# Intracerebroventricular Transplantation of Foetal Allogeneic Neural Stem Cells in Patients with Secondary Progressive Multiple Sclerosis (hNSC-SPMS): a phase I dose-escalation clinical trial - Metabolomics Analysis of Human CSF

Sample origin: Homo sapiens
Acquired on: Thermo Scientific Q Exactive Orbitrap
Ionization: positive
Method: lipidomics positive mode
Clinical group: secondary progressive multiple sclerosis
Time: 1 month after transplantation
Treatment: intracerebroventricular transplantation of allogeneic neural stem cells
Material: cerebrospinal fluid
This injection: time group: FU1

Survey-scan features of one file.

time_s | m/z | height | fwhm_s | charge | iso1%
94 | 235.118 | 1.9e5 | 7 | - | -
94 | 266.087 | 1.8e5 | 10 | - | -
94 | 254.014 | 1.7e5 | 10 | - | -
94 | 248.988 | 1.5e5 | 7 | - | -
94 | 370.899 | 1.4e5 | 10 | - | -
94 | 345.067 | 1.3e5 | 10 | - | -
94 | 134.639 | 1.2e5 | 11 | - | -
94 | 374.079 | 1.2e5 | 11 | - | -
94 | 339.289 | 1.2e5 | 15 | - | -
94 | 271.066 | 1.2e5 | 10 | - | -
94 | 206.043 | 1.1e5 | 7 | - | -
94 | 526.316 | 8.5e4 | 36 | - | -
94 | 176.985 | 8.0e4 | 7 | - | -
94 | 272.048 | 7.9e4 | 10 | - | -
94 | 176.019 | 7.4e4 | 9 | - | -
94 | 339.093 | 6.4e4 | 9 | - | -
94 | 212.970 | 5.6e4 | 6 | - | -
94 | 134.021 | 5.6e4 | 6 | - | -
94 | 150.731 | 5.4e4 | 9 | - | -
96 | 266.069 | 2.9e5 | 11 | - | -
96 | 303.055 | 2.7e5 | 11 | - | -
96 | 192.979 | 2.5e5 | 9 | - | -
96 | 286.099 | 2.3e5 | 11 | - | -
96 | 194.030 | 2.3e5 | 10 | - | -
96 | 253.996 | 1.6e5 | 9 | - | -
96 | 374.302 | 1.5e5 | 9 | - | -
96 | 289.076 | 1.5e5 | 7 | - | -
96 | 473.099 | 1.2e5 | 11 | 1 | 41
96 | 704.211 | 1.2e5 | 23 | - | -
96 | 234.007 | 1.0e5 | 10 | - | -
96 | 345.102 | 9.9e4 | 9 | - | -
96 | 273.045 | 9.1e4 | 9 | - | -
96 | 194.070 | 8.8e4 | 11 | - | -
96 | 291.056 | 6.5e4 | 7 | - | -
96 | 266.027 | 6.4e4 | 6 | - | -
96 | 291.038 | 6.3e4 | 9 | - | -
96 | 377.196 | 6.1e4 | 37 | - | -
96 | 308.116 | 5.6e4 | 7 | - | -
96 | 175.769 | 5.3e4 | 9 | - | -
96 | 357.289 | 5.0e4 | 10 | - | -
96 | 203.088 | 4.9e4 | 41 | - | -
97 | 212.081 | 2.9e5 | 11 | - | -
97 | 331.105 | 2.6e5 | 13 | - | -
97 | 329.126 | 2.2e5 | 16 | - | -
97 | 170.034 | 2.0e5 | 11 | - | -
97 | 472.102 | 2.0e5 | 7 | - | -
97 | 193.050 | 1.9e5 | 7 | - | -
97 | 287.097 | 1.9e5 | 11 | - | -
97 | 263.237 | 1.7e5 | 11 | - | -
97 | 270.068 | 1.2e5 | 10 | - | -
97 | 487.080 | 1.1e5 | 5 | - | -
97 | 268.089 | 9.4e4 | 11 | - | -
97 | 295.175 | 8.2e4 | 12 | - | -
97 | 359.136 | 7.1e4 | 9 | - | -
97 | 279.148 | 4.4e4 | 22 | - | -
98 | 357.300 | 2.8e5 | 15 | 1 | 27
98 | 357.050 | 2.4e5 | 17 | - | -
98 | 447.099 | 2.0e5 | 10 | - | -
98 | 405.124 | 1.8e5 | 4 | - | -
98 | 238.078 | 1.5e5 | 4 | - | -
98 | 344.976 | 1.1e5 | 5 | - | -
98 | 239.076 | 1.1e5 | 4 | - | -
98 | 433.076 | 1.1e5 | 5 | - | -
98 | 466.104 | 1.0e5 | 5 | - | -
98 | 489.058 | 9.4e4 | 10 | - | -
98 | 143.055 | 8.7e4 | 89 | - | -
98 | 290.058 | 7.8e4 | 14 | - | -
98 | 533.139 | 7.3e4 | 5 | - | -
98 | 326.965 | 7.1e4 | 15 | - | -
98 | 198.204 | 5.7e4 | 18 | - | -
98 | 255.125 | 5.7e4 | 6 | - | -
98 | 461.289 | 4.4e4 | 11 | - | -
99 | 589.326 | 2.8e5 | 5 | - | -
99 | 373.294 | 2.1e5 | 14 | - | -
99 | 360.028 | 2.0e5 | 14 | - | -
99 | 361.007 | 1.9e5 | 7 | - | -
99 | 531.274 | 1.8e5 | 5 | - | -
99 | 473.081 | 1.7e5 | 7 | - | -
99 | 435.055 | 1.6e5 | 9 | - | -
99 | 397.293 | 1.3e5 | 15 | - | -
99 | 382.044 | 1.2e5 | 15 | - | -
99 | 411.250 | 1.2e5 | 7 | - | -
99 | 471.060 | 9.7e4 | 11 | - | -
99 | 255.108 | 9.0e4 | 16 | - | -
99 | 298.274 | 7.8e4 | 12 | - | -
99 | 245.226 | 5.2e4 | 10 | - | -
99 | 173.128 | 4.6e4 | 10 | - | -
100 | 390.321 | 1.4e5 | 9 | - | -
100 | 431.348 | 9.8e4 | 6 | - | -
100 | 479.320 | 5.1e4 | 9 | - | -
100 | 283.263 | 4.9e4 | 9 | - | -
100 | 342.071 | 4.4e4 | 6 | - | -
102 | 170.117 | 6.7e4 | 104 | - | -
102 | 512.415 | 4.1e4 | 7 | - | -
103 | 387.310 | 1.9e5 | 6 | - | -
103 | 595.136 | 1.9e5 | 6 | 1 | 43
103 | 615.145 | 5.0e4 | 5 | - | -
103 | 350.305 | 4.8e4 | 5 | - | -
103 | 420.331 | 4.7e4 | 10 | - | -
103 | 179.076 | 4.1e4 | 11 | - | -
103 | 322.989 | 4.1e4 | 6 | - | -
104 | 635.129 | 2.9e5 | 5 | 1 | 51
104 | 262.981 | 7.6e4 | 7 | - | -
104 | 337.075 | 7.4e4 | 15 | - | -
104 | 303.077 | 5.6e4 | 9 | - | -
104 | 338.341 | 5.3e4 | 10 | - | -
104 | 367.070 | 4.6e4 | 9 | - | -
104 | 611.167 | 3.9e4 | 7 | - | -
104 | 167.154 | 3.2e4 | 5 | - | -
105 | 257.266 | 8.8e4 | 11 | - | -
105 | 299.257 | 6.3e4 | 11 | - | -
105 | 344.985 | 5.7e4 | 7 | - | -
107 | 521.118 | 2.0e5 | 15 | - | -
107 | 561.111 | 1.7e5 | 5 | - | -
107 | 319.299 | 1.2e5 | 15 | - | -
107 | 314.341 | 9.7e4 | 7 | - | -
108 | 304.261 | 2.9e5 | 4 | - | -
108 | 423.214 | 2.7e5 | 7 | - | -
108 | 265.252 | 1.8e5 | 6 | - | -
108 | 299.294 | 1.6e5 | 5 | - | -
108 | 496.340 | 1.5e5 | 9 | - | -
108 | 375.247 | 1.4e5 | 6 | - | -
108 | 171.149 | 5.4e4 | 12 | - | -
109 | 239.237 | 2.9e5 | 6 | - | -
109 | 759.528 | 2.3e5 | 5 | - | -
109 | 257.247 | 1.8e5 | 6 | - | -
109 | 473.332 | 1.4e5 | 6 | - | -
109 | 522.118 | 1.3e5 | 21 | - | -
109 | 381.167 | 1.2e5 | 6 | - | -
109 | 268.996 | 1.0e5 | 9 | - | -
109 | 471.214 | 9.0e4 | 5 | - | -
109 | 511.257 | 8.4e4 | 5 | - | -
109 | 451.232 | 7.7e4 | 6 | - | -
109 | 203.076 | 6.5e4 | 7 | - | -
110 | 536.165 | 2.8e5 | 5 | - | -
110 | 266.989 | 1.3e5 | 5 | - | -
110 | 267.998 | 1.3e5 | 12 | - | -
110 | 253.017 | 1.1e5 | 16 | - | -
110 | 339.039 | 1.1e5 | 28 | - | -
110 | 610.238 | 1.1e5 | 5 | - | -
110 | 208.040 | 1.1e5 | 11 | - | -
110 | 325.023 | 1.0e5 | 15 | - | -
110 | 377.091 | 8.9e4 | 7 | - | -
112 | 581.114 | 2.3e5 | 6 | - | -
112 | 248.987 | 1.1e5 | 18 | - | -
112 | 489.224 | 9.0e4 | 7 | - | -
113 | 422.133 | 2.0e5 | 7 | - | -
113 | 637.108 | 9.6e4 | 7 | - | -
114 | 303.253 | 2.0e5 | 6 | - | -
114 | 419.242 | 7.3e4 | 70 | - | -
115 | 266.069 | 2.7e5 | 11 | - | -
115 | 212.081 | 2.7e5 | 7 | - | -
115 | 252.035 | 2.6e5 | 7 | - | -
115 | 152.024 | 2.6e5 | 6 | - | -
115 | 171.014 | 2.6e5 | 7 | - | -
115 | 192.980 | 2.4e5 | 7 | - | -
115 | 542.121 | 2.3e5 | 6 | - | -
115 | 153.003 | 2.2e5 | 6 | - | -
115 | 340.106 | 2.1e5 | 7 | - | -
115 | 238.078 | 2.1e5 | 9 | - | -
115 | 265.089 | 2.1e5 | 13 | - | -
115 | 177.125 | 2.0e5 | 7 | - | -
115 | 170.034 | 1.6e5 | 7 | - | -
115 | 254.014 | 1.6e5 | 6 | - | -
115 | 235.118 | 1.5e5 | 5 | - | -
115 | 337.329 | 1.3e5 | 15 | - | -
115 | 181.071 | 1.3e5 | 7 | - | -
115 | 522.204 | 1.2e5 | 6 | - | -
115 | 269.978 | 1.2e5 | 17 | - | -
115 | 134.639 | 1.2e5 | 6 | - | -
115 | 171.031 | 1.1e5 | 7 | - | -
115 | 253.996 | 1.0e5 | 10 | - | -
115 | 206.043 | 1.0e5 | 6 | - | -
115 | 270.975 | 9.3e4 | 9 | - | -
115 | 178.475 | 9.0e4 | 6 | - | -
116 | 267.034 | 2.8e5 | 7 | - | -
116 | 499.128 | 2.8e5 | 5 | 1 | 35
116 | 208.031 | 2.7e5 | 13 | - | -
116 | 489.106 | 2.7e5 | 11 | - | -
116 | 343.089 | 2.7e5 | 10 | - | -
116 | 541.124 | 2.5e5 | 7 | - | -
116 | 286.100 | 2.4e5 | 9 | - | -
116 | 303.055 | 2.3e5 | 9 | - | -
116 | 230.981 | 2.3e5 | 15 | - | -
116 | 308.026 | 2.0e5 | 12 | - | -
116 | 433.083 | 2.0e5 | 9 | - | -
116 | 252.148 | 1.7e5 | 7 | - | -
116 | 285.045 | 1.7e5 | 6 | - | -
116 | 288.079 | 1.5e5 | 11 | - | -
116 | 266.087 | 1.5e5 | 15 | - | -
116 | 286.009 | 1.4e5 | 10 | - | -
116 | 289.076 | 1.1e5 | 13 | - | -
116 | 463.405 | 8.7e4 | 9 | - | -
116 | 438.611 | 8.5e4 | 10 | - | -
116 | 327.057 | 8.0e4 | 21 | - | -
116 | 265.019 | 7.9e4 | 13 | - | -
116 | 438.378 | 7.3e4 | 10 | - | -
116 | 329.035 | 7.2e4 | 22 | - | -
116 | 419.262 | 5.3e4 | 10 | - | -
118 | 357.049 | 2.1e5 | 13 | 1 | 33
